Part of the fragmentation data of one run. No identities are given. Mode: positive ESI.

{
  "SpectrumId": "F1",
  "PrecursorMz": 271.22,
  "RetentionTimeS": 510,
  "msms": [[240.232,100],[254.248,15]]
}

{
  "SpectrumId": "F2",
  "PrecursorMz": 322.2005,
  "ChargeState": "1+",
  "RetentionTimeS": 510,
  "msms": [[287.164,100],[129.018,79],[185.081,45],[305.174,28],[322.203,15],[157.013,10],[203.091,9],[227.143,8],[187.112,8],[147.029,8],[119.085,7],[241.158,5],[189.127,5],[269.153,5]]
}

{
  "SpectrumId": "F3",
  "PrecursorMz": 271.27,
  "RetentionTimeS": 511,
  "msms": [[240.232,100],[271.272,34],[254.248,13],[157.106,6],[239.184,6],[156.102,4]]
}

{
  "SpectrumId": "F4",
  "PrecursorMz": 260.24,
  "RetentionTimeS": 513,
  "msms": [[129.018,100],[130.022,63],[260.237,13],[186.084,10],[185.081,5]]
}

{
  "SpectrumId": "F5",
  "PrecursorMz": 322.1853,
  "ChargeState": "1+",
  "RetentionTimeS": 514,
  "msms": [[129.018,100],[185.081,75],[203.091,11],[157.013,8],[259.154,7],[139.003,6]]
}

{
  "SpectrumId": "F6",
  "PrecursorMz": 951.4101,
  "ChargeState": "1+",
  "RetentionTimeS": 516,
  "msms": [[261.064,100],[647.259,90],[317.127,59],[259.048,55],[315.111,51],[481.102,48],[243.054,44],[186.991,44],[513.164,42],[299.115,40],[629.248,39],[319.105,31],[585.257,29],[531.174,28]]
}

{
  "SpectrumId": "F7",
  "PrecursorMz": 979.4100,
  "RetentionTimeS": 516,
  "msms": [[349.124,100],[233.040,28],[158.967,27],[675.258,25],[327.142,6],[189.050,4]]
}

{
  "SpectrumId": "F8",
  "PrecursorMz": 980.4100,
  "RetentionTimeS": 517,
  "msms": [[349.124,100],[350.127,46],[158.967,30],[233.040,30],[676.261,23],[675.258,11],[234.043,7],[327.141,7],[189.050,5]]
}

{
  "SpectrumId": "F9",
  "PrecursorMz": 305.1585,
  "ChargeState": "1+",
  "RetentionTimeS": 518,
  "msms": [[129.018,100],[185.081,38],[157.013,28],[139.003,15],[147.029,5]]
}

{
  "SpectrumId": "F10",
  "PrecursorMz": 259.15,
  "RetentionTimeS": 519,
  "msms": [[129.018,100],[185.081,11]]
}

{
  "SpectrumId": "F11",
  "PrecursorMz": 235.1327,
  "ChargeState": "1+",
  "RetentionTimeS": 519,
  "msms": [[175.112,100],[161.096,90],[235.133,34],[203.107,32],[133.101,28],[135.081,12],[147.117,11],[217.122,10],[193.122,10],[157.101,10],[185.096,10],[119.085,8],[105.070,8],[207.138,8]]
}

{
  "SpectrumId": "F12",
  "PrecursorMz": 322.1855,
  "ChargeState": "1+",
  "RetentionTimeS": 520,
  "msms": [[129.018,100],[185.081,65],[157.013,14],[203.092,9],[139.003,6],[259.153,6],[147.029,4]]
}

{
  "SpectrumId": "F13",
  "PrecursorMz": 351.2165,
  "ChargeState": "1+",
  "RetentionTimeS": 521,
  "msms": [[235.133,100],[351.216,20],[175.112,6],[207.138,6]]
}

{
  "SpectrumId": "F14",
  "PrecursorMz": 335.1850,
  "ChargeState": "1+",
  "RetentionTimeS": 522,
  "msms": [[335.185,100],[233.117,89],[97.028,55],[303.159,32],[317.175,26],[205.123,25],[149.060,24],[317.211,23],[289.179,21],[299.201,21],[271.206,20],[81.070,20],[159.117,20],[275.164,18]]
}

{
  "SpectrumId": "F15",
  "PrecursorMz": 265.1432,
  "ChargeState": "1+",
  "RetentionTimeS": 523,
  "msms": [[137.060,100],[265.143,79],[247.133,32],[109.065,29],[127.075,29],[123.081,28],[219.138,27],[233.154,27],[159.117,20],[111.081,17],[187.112,17],[81.070,16],[215.107,12],[205.123,11]]
}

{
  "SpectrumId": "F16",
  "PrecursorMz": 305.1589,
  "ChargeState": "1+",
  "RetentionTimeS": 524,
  "msms": [[129.018,100],[185.081,37],[157.013,14],[139.003,7]]
}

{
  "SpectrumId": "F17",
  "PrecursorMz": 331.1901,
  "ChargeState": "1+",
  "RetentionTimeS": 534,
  "msms": [[331.190,100],[313.180,53],[285.184,32],[271.169,24],[197.133,20],[257.154,19],[95.086,18],[183.117,17],[229.123,16],[267.173,16],[121.101,16],[81.070,16],[271.133,15],[173.096,15]]
}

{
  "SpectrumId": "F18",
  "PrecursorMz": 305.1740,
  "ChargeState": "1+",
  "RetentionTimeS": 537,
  "msms": [[129.018,100],[185.081,34],[305.174,31],[157.013,13],[139.003,7],[287.164,7],[245.153,6],[151.075,5],[227.143,4]]
}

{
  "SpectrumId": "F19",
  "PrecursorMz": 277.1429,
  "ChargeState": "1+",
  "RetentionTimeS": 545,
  "msms": [[231.138,100],[259.133,76],[241.122,38],[189.091,32],[217.122,31],[277.143,29],[165.091,26],[215.107,25],[203.107,24],[235.169,22],[213.127,15],[189.127,13],[226.099,13],[105.070,12]]
}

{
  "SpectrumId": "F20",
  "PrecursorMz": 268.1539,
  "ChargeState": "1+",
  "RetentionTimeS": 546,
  "msms": [[191.107,100],[159.081,81],[219.102,63],[187.075,45],[251.128,17],[177.091,16],[131.086,14]]
}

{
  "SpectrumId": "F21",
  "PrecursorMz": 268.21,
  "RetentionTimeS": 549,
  "msms": [[159.081,100],[187.075,57],[219.102,54],[191.107,18],[237.112,11],[251.128,8],[145.065,6]]
}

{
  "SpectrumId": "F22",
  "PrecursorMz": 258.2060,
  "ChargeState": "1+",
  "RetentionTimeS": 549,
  "msms": [[226.180,100],[180.175,25],[163.148,23],[181.159,11],[81.070,10],[173.132,9],[107.085,8],[95.085,8],[83.086,8],[121.101,7],[208.170,6],[97.101,6],[198.185,4],[93.070,4]]
}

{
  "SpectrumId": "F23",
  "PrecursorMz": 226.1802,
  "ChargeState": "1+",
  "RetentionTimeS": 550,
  "msms": [[226.180,100],[180.175,73],[163.148,33],[81.070,23],[83.086,22],[95.086,21],[107.086,17],[121.101,16],[97.101,14],[181.159,13],[93.070,11],[198.185,10],[173.133,10],[208.170,9]]
}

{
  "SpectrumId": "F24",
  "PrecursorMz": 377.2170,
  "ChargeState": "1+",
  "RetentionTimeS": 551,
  "msms": [[129.018,100],[157.013,51],[185.081,50],[139.003,20],[147.029,11],[213.076,7],[231.086,5]]
}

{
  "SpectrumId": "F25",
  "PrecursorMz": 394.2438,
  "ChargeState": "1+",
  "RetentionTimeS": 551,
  "msms": [[129.018,100],[185.081,63],[157.013,56],[139.003,20],[259.154,16],[231.086,15],[147.029,15],[213.076,13],[203.092,9],[175.024,5],[305.160,5],[121.101,5],[201.076,5],[212.092,5]]
}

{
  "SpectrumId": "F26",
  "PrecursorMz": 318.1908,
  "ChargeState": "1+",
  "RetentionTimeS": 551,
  "msms": [[113.060,100],[183.174,39],[300.265,5]]
}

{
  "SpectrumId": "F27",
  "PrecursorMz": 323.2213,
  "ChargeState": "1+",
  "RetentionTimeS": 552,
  "msms": [[133.101,100],[213.164,89],[231.174,85],[147.117,72],[121.101,67],[323.221,55],[135.117,45],[91.054,37],[119.086,37],[93.070,37],[131.086,34],[105.070,34],[81.070,32],[171.117,31]]
}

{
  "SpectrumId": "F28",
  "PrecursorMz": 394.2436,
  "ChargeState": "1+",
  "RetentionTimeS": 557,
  "msms": [[129.018,100],[185.081,89],[259.154,16],[203.091,15],[157.013,7]]
}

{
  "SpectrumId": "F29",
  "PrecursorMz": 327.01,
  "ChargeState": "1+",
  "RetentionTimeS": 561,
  "msms": [[98.984,100],[174.992,17]]
}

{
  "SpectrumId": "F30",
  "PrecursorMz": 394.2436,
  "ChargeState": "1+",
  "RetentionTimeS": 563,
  "msms": [[129.018,100],[185.081,73],[157.013,14],[259.154,12],[341.196,10],[359.207,7],[139.002,6],[183.065,4]]
}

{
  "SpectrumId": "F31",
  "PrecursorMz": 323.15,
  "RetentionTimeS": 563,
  "msms": [[323.146,100],[193.013,25],[251.125,18]]
}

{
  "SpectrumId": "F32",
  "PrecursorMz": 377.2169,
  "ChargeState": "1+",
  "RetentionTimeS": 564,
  "msms": [[129.018,100],[185.081,55],[157.013,14],[139.002,6],[341.196,5]]
}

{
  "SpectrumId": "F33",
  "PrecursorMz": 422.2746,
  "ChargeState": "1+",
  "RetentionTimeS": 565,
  "msms": [[129.018,100],[185.081,100],[259.154,34],[359.208,29],[341.197,16],[157.013,12],[183.065,7],[257.138,7]]
}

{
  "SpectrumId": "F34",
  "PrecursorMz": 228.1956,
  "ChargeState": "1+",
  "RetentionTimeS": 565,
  "msms": [[95.086,100],[175.148,79],[109.101,63],[83.086,39],[81.070,38],[193.159,32],[97.101,28],[133.101,23],[119.086,19],[147.117,14],[228.196,13],[93.070,12],[151.148,12],[211.169,10]]
}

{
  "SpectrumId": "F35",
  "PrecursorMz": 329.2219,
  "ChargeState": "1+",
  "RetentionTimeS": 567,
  "msms": [[329.223,100],[165.066,88],[247.144,56],[98.984,27],[148.039,8],[293.175,5],[122.060,4],[311.257,4],[311.164,4],[83.086,4]]
}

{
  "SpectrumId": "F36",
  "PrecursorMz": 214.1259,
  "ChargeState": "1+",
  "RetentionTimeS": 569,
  "msms": [[102.001,100],[214.126,47]]
}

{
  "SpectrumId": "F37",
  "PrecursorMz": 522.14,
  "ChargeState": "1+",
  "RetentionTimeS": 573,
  "msms": [[264.171,100],[486.161,85],[522.138,62],[359.257,41],[358.249,38],[262.191,23],[330.217,11],[381.176,8],[360.266,6],[307.226,6],[246.160,5],[261.184,5]]
}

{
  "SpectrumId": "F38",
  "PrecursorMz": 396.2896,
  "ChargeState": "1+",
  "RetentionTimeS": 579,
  "msms": [[96.081,100],[136.076,70],[94.065,41],[378.279,41],[93.070,34],[121.101,28],[121.065,28],[188.107,27],[108.081,20],[107.086,17],[119.086,15],[269.190,15],[157.101,15],[81.070,13]]
}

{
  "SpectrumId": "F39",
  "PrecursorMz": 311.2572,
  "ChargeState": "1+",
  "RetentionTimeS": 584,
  "msms": [[311.257,100],[81.070,23],[83.086,21],[95.086,21],[121.101,17],[97.101,16],[135.117,13],[93.070,11],[107.086,10],[109.101,9],[149.133,6],[79.054,6],[123.117,6],[111.117,5]]
}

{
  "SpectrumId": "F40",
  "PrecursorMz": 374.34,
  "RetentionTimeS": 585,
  "msms": [[374.342,100],[91.054,34],[282.279,25],[156.066,2],[356.331,1]]
}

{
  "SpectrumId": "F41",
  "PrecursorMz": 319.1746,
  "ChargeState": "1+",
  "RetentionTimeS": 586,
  "msms": [[129.018,100],[185.081,55],[143.034,30],[101.023,7],[139.003,6]]
}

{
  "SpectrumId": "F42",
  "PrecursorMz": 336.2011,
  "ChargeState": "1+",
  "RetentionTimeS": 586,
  "msms": [[129.018,100],[185.081,90],[143.034,37],[217.107,19],[259.154,7],[101.023,4],[157.013,4]]
}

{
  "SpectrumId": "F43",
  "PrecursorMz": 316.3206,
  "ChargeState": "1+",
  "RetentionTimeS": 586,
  "msms": [[316.323,100],[106.086,28],[88.076,14],[85.101,2],[298.310,1]]
}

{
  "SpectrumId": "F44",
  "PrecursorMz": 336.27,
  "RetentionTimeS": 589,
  "msms": [[336.268,100],[129.018,20],[185.081,18],[143.034,8],[217.107,4],[259.153,1],[157.013,1]]
}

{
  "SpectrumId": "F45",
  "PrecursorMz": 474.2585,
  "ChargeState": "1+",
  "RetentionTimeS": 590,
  "msms": [[431.217,100],[413.206,27],[311.257,26],[474.260,22],[120.963,9],[195.003,7],[351.251,4]]
}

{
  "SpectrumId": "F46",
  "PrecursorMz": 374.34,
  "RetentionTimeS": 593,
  "msms": [[374.342,100],[91.054,18],[282.279,14],[114.128,4],[85.101,4],[356.331,2],[135.081,1],[261.221,1]]
}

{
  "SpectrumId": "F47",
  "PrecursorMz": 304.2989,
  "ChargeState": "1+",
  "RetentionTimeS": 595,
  "msms": [[304.299,100],[91.054,41],[212.237,25]]
}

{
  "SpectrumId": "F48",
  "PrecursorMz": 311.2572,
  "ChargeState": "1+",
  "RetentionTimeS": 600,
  "msms": [[311.257,100],[81.070,29],[83.086,28],[95.085,26],[121.101,23],[97.101,21],[135.117,18],[93.070,14],[107.085,12],[109.101,11],[79.054,8],[149.132,8],[123.117,7],[111.117,6]]
}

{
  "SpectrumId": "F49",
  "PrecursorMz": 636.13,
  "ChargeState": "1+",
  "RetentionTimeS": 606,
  "msms": [[429.202,100],[472.244,62],[411.191,35],[470.348,31],[431.217,28],[309.242,13],[474.260,12],[120.966,11],[472.350,11],[195.003,11],[413.206,7],[176.993,6],[311.256,6],[349.234,5]]
}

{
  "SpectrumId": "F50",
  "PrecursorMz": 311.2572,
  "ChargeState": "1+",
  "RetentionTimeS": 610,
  "msms": [[311.257,100],[81.070,16],[95.086,16],[83.086,14],[97.101,11],[121.101,11],[135.117,9],[93.070,8],[109.101,7],[107.086,6],[123.117,4],[79.054,4],[149.133,4],[97.065,3]]
}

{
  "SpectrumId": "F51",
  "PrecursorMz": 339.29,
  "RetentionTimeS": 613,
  "msms": [[339.288,100],[95.086,14],[83.086,11],[109.101,9],[81.070,9],[97.101,8],[135.117,7],[93.070,7],[121.101,6],[107.085,4],[149.133,4],[123.117,3],[111.117,3],[125.096,2]]
}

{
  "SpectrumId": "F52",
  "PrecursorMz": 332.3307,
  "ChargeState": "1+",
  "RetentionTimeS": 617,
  "msms": [[332.331,100],[91.054,35],[240.269,22]]
}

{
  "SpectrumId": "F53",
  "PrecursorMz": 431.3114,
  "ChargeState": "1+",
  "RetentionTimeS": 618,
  "msms": [[145.061,100],[106.050,44],[326.269,35],[413.302,32],[298.273,26],[280.263,23],[395.290,18],[116.034,16],[81.070,11],[95.086,10],[83.086,9],[163.072,8],[121.101,6],[97.101,6]]
}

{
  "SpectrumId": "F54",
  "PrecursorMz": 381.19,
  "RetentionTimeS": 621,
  "msms": [[381.189,100],[327.141,41],[325.125,4],[145.043,4],[271.078,3],[129.048,3],[174.128,3],[265.104,2],[281.135,2],[267.121,2],[225.073,2]]
}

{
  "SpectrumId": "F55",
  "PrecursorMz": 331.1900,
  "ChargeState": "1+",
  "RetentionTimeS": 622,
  "msms": [[271.169,100],[149.060,36],[191.107,13],[177.091,9],[331.187,5],[121.101,4]]
}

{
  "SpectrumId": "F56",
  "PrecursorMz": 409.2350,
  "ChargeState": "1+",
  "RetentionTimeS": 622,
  "msms": [[311.257,100],[155.010,44],[237.221,19],[98.984,19],[121.101,17],[81.070,16],[95.085,14],[135.117,13],[83.086,12],[97.101,11],[219.211,8],[107.085,7],[109.101,7],[149.133,6]]
}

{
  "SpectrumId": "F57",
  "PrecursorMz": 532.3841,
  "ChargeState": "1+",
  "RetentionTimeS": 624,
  "msms": [[89.060,100],[133.086,59],[121.065,38],[277.216,31],[515.359,30],[403.233,29],[233.190,27],[165.091,27],[104.107,19],[177.112,17],[87.044,12],[209.117,12],[321.244,11],[147.080,10]]
}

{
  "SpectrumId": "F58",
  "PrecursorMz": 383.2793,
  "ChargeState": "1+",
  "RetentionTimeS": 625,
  "msms": [[121.065,100],[271.154,73],[89.060,63],[165.091,58],[133.086,31],[209.118,13],[93.070,13],[147.081,9],[177.113,7],[277.216,6],[233.191,6],[183.102,6],[95.049,4],[91.054,4]]
}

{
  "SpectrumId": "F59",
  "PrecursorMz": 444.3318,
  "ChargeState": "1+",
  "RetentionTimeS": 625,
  "msms": [[315.180,100],[89.060,55],[121.065,52],[133.086,47],[165.091,37],[427.305,28],[209.117,17],[277.216,16],[233.190,15],[147.080,8],[177.112,7],[199.073,6],[93.070,6],[299.161,5]]
}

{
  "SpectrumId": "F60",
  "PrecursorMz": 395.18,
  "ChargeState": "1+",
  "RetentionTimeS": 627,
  "msms": [[129.018,100],[185.081,47],[349.235,10],[219.042,10],[157.013,6],[139.002,4]]
}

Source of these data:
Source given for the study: environmental samples
Acquired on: Q Exactive
Preparation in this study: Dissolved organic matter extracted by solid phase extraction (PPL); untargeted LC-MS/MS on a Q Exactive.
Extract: solid phase extraction PPL
Material: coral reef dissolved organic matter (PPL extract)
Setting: coral reef incubation experiment
Title: Coral reef DOM - REACTOME Hawaii 2017
